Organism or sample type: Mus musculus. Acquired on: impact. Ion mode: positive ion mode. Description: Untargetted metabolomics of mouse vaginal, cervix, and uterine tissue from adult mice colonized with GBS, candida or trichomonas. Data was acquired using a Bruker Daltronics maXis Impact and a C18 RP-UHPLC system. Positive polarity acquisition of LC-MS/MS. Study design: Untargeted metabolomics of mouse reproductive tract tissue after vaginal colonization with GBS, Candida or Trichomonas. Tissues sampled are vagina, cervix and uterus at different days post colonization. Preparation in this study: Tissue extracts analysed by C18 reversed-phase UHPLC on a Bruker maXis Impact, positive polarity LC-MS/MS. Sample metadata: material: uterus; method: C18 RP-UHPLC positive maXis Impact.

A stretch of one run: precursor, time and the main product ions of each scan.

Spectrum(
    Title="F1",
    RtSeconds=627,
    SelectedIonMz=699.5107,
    mz_values=[226.952, 311.291, 312.297, 359.215, 696.644, 696.794, 697.121, 697.451, 697.657, 697.794, 699.510],
    intensity_values=[136, 616, 114, 119, 166, 77, 147, 206, 106, 94, 999]
)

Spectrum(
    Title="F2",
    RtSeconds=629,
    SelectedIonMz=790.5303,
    mz_values=[93.070, 109.102, 121.102, 135.116, 164.006, 184.072, 185.076, 265.246, 339.287, 354.274, 385.270, 646.479, 649.514, 650.515, 651.518, 787.494, 788.507, 790.522],
    intensity_values=[29, 33, 40, 35, 32, 423, 35, 49, 45, 62, 69, 43, 999, 434, 160, 47, 27, 27]
)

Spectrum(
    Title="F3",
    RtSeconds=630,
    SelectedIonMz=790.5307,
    mz_values=[95.085, 109.101, 119.085, 131.086, 135.117, 184.072, 265.255, 308.294, 339.286, 354.280, 385.274, 646.478, 649.511, 650.516, 651.526, 744.455, 787.496, 788.505],
    intensity_values=[37, 64, 46, 38, 38, 483, 54, 52, 61, 45, 49, 54, 999, 542, 140, 43, 59, 77]
)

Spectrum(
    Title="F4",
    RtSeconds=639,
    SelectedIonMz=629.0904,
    mz_values=[90.976, 129.988, 158.963, 216.916, 218.918, 226.950, 255.231, 255.929, 269.245, 283.261, 284.263, 297.279, 298.287, 311.295, 370.328, 626.565, 627.571, 629.090],
    intensity_values=[42, 40, 120, 51, 111, 175, 187, 45, 277, 351, 62, 87, 38, 52, 40, 177, 121, 999]
)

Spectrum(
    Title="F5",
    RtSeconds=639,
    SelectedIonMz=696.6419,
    mz_values=[90.976, 158.962, 216.918, 218.920, 226.949, 310.278, 311.293, 312.296, 313.301, 692.800, 693.132, 693.451, 696.642],
    intensity_values=[25, 59, 34, 34, 111, 21, 999, 230, 24, 35, 78, 31, 255]
)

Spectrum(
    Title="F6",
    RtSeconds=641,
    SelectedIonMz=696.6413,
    mz_values=[129.990, 158.962, 216.919, 218.917, 226.948, 311.292, 312.297, 313.300, 692.800, 693.128, 693.454, 696.644],
    intensity_values=[22, 47, 33, 34, 88, 999, 228, 33, 34, 89, 32, 242]
)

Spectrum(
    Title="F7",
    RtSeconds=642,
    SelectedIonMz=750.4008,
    mz_values=[226.949, 361.271, 693.352, 709.375, 710.379, 711.375, 712.375, 713.382, 750.402],
    intensity_values=[30, 52, 20, 999, 469, 415, 191, 50, 28]
)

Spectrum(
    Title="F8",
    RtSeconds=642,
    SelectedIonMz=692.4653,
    mz_values=[129.988, 158.963, 216.922, 218.918, 226.951, 265.960, 309.279, 311.293, 312.295, 362.927, 692.461],
    intensity_values=[59, 177, 209, 82, 364, 62, 85, 999, 48, 42, 606]
)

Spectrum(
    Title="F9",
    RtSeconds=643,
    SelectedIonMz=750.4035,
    mz_values=[184.073, 216.922, 226.949, 361.276, 709.373, 710.378, 711.373, 712.378, 713.379, 750.397],
    intensity_values=[24, 20, 26, 27, 999, 470, 505, 176, 28, 24]
)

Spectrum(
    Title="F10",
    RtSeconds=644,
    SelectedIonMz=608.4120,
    mz_values=[90.974, 129.985, 158.964, 197.973, 200.953, 226.949, 255.226, 265.963, 608.414],
    intensity_values=[104, 103, 111, 83, 96, 153, 38, 193, 999]
)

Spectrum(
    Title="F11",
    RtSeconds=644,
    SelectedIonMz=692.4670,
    mz_values=[158.963, 184.070, 216.921, 218.918, 226.951, 265.960, 309.277, 311.292, 312.296, 352.894, 692.462],
    intensity_values=[144, 42, 242, 84, 516, 106, 101, 999, 153, 46, 705]
)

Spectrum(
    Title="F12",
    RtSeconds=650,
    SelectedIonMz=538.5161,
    mz_values=[129.986, 252.267, 253.270, 256.261, 264.267, 265.271, 282.277, 283.282, 520.512],
    intensity_values=[43, 143, 29, 20, 999, 217, 205, 37, 42]
)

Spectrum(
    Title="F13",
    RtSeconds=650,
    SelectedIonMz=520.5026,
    mz_values=[90.977, 158.963, 216.921, 252.266, 264.268, 265.270, 282.278, 283.281],
    intensity_values=[44, 70, 40, 59, 999, 239, 200, 48]
)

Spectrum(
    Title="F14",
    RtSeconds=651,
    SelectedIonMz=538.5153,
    mz_values=[129.987, 252.268, 253.272, 264.267, 265.271, 282.277, 283.280, 520.505],
    intensity_values=[40, 116, 24, 999, 200, 172, 24, 42]
)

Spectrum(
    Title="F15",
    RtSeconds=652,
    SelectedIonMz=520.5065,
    mz_values=[90.976, 216.920, 252.269, 253.274, 264.267, 265.272, 282.279, 517.374],
    intensity_values=[36, 42, 80, 39, 999, 188, 160, 33]
)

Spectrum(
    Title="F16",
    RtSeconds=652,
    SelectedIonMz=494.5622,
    mz_values=[90.977, 158.965, 226.949, 494.562],
    intensity_values=[152, 152, 85, 999]
)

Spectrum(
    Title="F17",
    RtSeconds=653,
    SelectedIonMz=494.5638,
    mz_values=[90.976, 158.963, 184.888, 226.949, 270.315, 492.546, 494.562],
    intensity_values=[108, 154, 26, 137, 29, 42, 999]
)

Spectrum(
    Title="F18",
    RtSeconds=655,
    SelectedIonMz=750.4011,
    mz_values=[226.952, 279.267, 361.272, 364.258, 385.270, 386.273, 709.257, 709.374, 710.294, 710.378, 711.376, 712.373, 713.380, 747.491],
    intensity_values=[35, 30, 26, 26, 138, 38, 25, 999, 25, 487, 491, 172, 22, 21]
)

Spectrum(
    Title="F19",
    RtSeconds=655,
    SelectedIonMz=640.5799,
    mz_values=[158.960, 197.979, 216.926, 226.953, 255.230, 256.231, 265.964, 283.261, 284.264, 311.294, 312.297, 640.581],
    intensity_values=[41, 41, 51, 59, 391, 62, 71, 999, 198, 351, 63, 364]
)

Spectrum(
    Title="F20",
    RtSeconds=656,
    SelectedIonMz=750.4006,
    mz_values=[95.085, 216.921, 226.951, 266.283, 279.264, 361.274, 364.255, 385.230, 385.272, 386.276, 607.508, 693.350, 709.375, 710.378, 711.373, 712.374, 713.379, 747.502],
    intensity_values=[20, 28, 38, 28, 35, 36, 31, 21, 270, 71, 23, 20, 999, 455, 540, 173, 32, 22]
)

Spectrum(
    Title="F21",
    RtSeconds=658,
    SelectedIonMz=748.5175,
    mz_values=[95.086, 107.085, 184.070, 216.923, 279.266, 361.269, 364.259, 385.273, 386.276, 604.537, 607.510, 608.506, 709.374, 710.382, 711.307, 711.374, 712.376, 746.507],
    intensity_values=[52, 64, 49, 48, 95, 107, 151, 578, 180, 57, 61, 53, 999, 457, 52, 430, 102, 57]
)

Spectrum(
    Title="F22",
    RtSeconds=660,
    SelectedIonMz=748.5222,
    mz_values=[123.119, 184.072, 216.923, 226.952, 266.286, 279.269, 364.259, 385.272, 386.275, 387.277, 508.280, 604.529, 709.375, 710.378, 711.370, 712.366, 745.477, 746.503],
    intensity_values=[52, 63, 41, 140, 46, 174, 137, 999, 230, 53, 47, 43, 761, 308, 241, 62, 44, 92]
)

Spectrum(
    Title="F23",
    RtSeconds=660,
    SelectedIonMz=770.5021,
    mz_values=[120.965, 129.984, 145.999, 158.966, 164.008, 226.950, 265.964, 279.264, 339.285, 362.924, 430.914, 626.513, 627.539, 629.486, 630.494, 727.463, 728.466, 770.500],
    intensity_values=[132, 100, 98, 161, 390, 999, 102, 105, 90, 236, 88, 192, 88, 192, 122, 351, 224, 361]
)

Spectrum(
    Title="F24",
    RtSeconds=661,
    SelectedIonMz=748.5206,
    mz_values=[121.100, 184.072, 226.950, 266.285, 279.266, 354.280, 361.272, 364.259, 385.271, 386.272, 387.288, 607.503, 709.373, 710.373, 711.374, 745.474, 745.838, 746.497],
    intensity_values=[82, 70, 219, 113, 257, 66, 100, 218, 999, 274, 99, 129, 636, 182, 164, 84, 67, 66]
)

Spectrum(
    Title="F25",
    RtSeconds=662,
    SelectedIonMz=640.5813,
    mz_values=[129.987, 226.948, 255.232, 256.234, 265.962, 283.186, 283.262, 284.264, 304.974, 311.293, 312.295, 640.586],
    intensity_values=[69, 61, 391, 73, 71, 30, 999, 174, 42, 346, 58, 377]
)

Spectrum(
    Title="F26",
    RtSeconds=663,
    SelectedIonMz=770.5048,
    mz_values=[90.975, 120.965, 158.963, 164.007, 216.922, 226.950, 265.963, 279.267, 362.922, 430.910, 487.214, 626.516, 627.528, 629.490, 630.494, 727.465, 728.463, 770.502],
    intensity_values=[88, 244, 231, 330, 99, 999, 93, 147, 142, 139, 91, 233, 124, 142, 93, 418, 157, 305]
)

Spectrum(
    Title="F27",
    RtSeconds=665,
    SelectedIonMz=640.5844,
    mz_values=[129.987, 158.962, 197.972, 216.924, 226.952, 255.229, 256.234, 265.958, 269.244, 283.262, 284.266, 311.293, 312.297, 640.583],
    intensity_values=[55, 57, 26, 36, 83, 284, 44, 55, 32, 999, 269, 392, 101, 354]
)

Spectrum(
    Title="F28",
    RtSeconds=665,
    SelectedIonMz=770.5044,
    mz_values=[90.976, 105.071, 120.966, 158.963, 164.005, 226.950, 265.960, 279.268, 362.922, 430.907, 487.223, 626.515, 627.521, 629.491, 630.502, 727.457, 728.457, 770.503],
    intensity_values=[69, 72, 141, 199, 205, 999, 167, 93, 304, 130, 88, 213, 109, 123, 98, 314, 125, 362]
)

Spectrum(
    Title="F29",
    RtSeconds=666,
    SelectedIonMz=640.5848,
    mz_values=[90.975, 129.986, 216.923, 226.951, 255.231, 256.234, 265.965, 283.261, 284.264, 285.269, 297.277, 311.293, 312.295, 354.342, 640.586],
    intensity_values=[23, 69, 22, 26, 329, 69, 21, 999, 195, 21, 27, 361, 90, 22, 338]
)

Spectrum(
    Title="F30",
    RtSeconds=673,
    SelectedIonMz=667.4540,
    mz_values=[90.977, 158.965, 216.925, 226.952, 265.963, 283.262, 284.262, 294.939, 309.269, 311.293, 312.294, 667.453],
    intensity_values=[92, 189, 45, 400, 86, 999, 172, 45, 53, 994, 138, 918]
)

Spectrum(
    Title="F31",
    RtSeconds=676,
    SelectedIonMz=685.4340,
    mz_values=[158.963, 226.948, 265.964, 283.261, 297.277, 311.290, 312.294, 667.455, 667.792, 682.123, 682.454, 682.630, 682.805, 683.127, 683.429, 683.627, 685.432],
    intensity_values=[44, 39, 16, 28, 34, 65, 13, 20, 19, 49, 93, 43, 38, 18, 14, 20, 999]
)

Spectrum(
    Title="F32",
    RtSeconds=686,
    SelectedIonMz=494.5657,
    mz_values=[90.977, 129.985, 158.964, 226.952, 492.554, 494.563],
    intensity_values=[178, 34, 242, 204, 34, 999]
)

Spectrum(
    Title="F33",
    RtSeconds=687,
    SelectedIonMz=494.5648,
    mz_values=[90.977, 158.964, 226.950, 242.286, 270.312, 494.564],
    intensity_values=[170, 198, 163, 22, 24, 999]
)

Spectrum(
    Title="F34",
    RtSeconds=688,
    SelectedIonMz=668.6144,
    mz_values=[90.975, 129.986, 158.964, 197.977, 226.951, 265.959, 283.262, 284.265, 285.270, 311.227, 311.294, 312.298, 666.607, 666.794, 668.615],
    intensity_values=[57, 48, 227, 40, 438, 34, 999, 92, 55, 39, 938, 184, 67, 81, 466]
)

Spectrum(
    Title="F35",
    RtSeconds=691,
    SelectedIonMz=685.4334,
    mz_values=[129.989, 158.964, 216.924, 226.949, 283.262, 297.278, 311.294, 615.496, 682.625, 683.646, 685.434],
    intensity_values=[55, 57, 64, 149, 46, 58, 254, 45, 124, 48, 999]
)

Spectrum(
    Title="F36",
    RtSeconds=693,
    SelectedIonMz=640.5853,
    mz_values=[129.988, 226.949, 255.230, 256.234, 265.961, 283.263, 284.266, 311.294, 312.297, 640.586],
    intensity_values=[41, 27, 385, 75, 33, 999, 252, 336, 99, 392]
)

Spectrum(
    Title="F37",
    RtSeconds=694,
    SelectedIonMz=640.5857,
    mz_values=[129.988, 226.952, 255.232, 256.234, 265.964, 283.263, 284.266, 311.294, 312.297, 640.586],
    intensity_values=[49, 27, 322, 45, 42, 999, 158, 351, 78, 289]
)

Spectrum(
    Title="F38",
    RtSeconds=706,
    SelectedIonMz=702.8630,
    mz_values=[90.978, 158.965, 226.951, 227.952, 265.957, 294.941, 362.926, 430.911],
    intensity_values=[67, 255, 999, 38, 26, 63, 115, 73]
)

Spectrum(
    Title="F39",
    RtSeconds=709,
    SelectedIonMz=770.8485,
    mz_values=[90.977, 120.967, 158.965, 164.008, 226.951, 265.962, 279.267, 294.940, 362.925, 385.264, 430.913, 487.213, 626.519, 627.527, 629.490, 647.499, 727.469, 728.483],
    intensity_values=[31, 33, 165, 34, 999, 88, 27, 75, 165, 39, 166, 25, 30, 34, 45, 34, 94, 38]
)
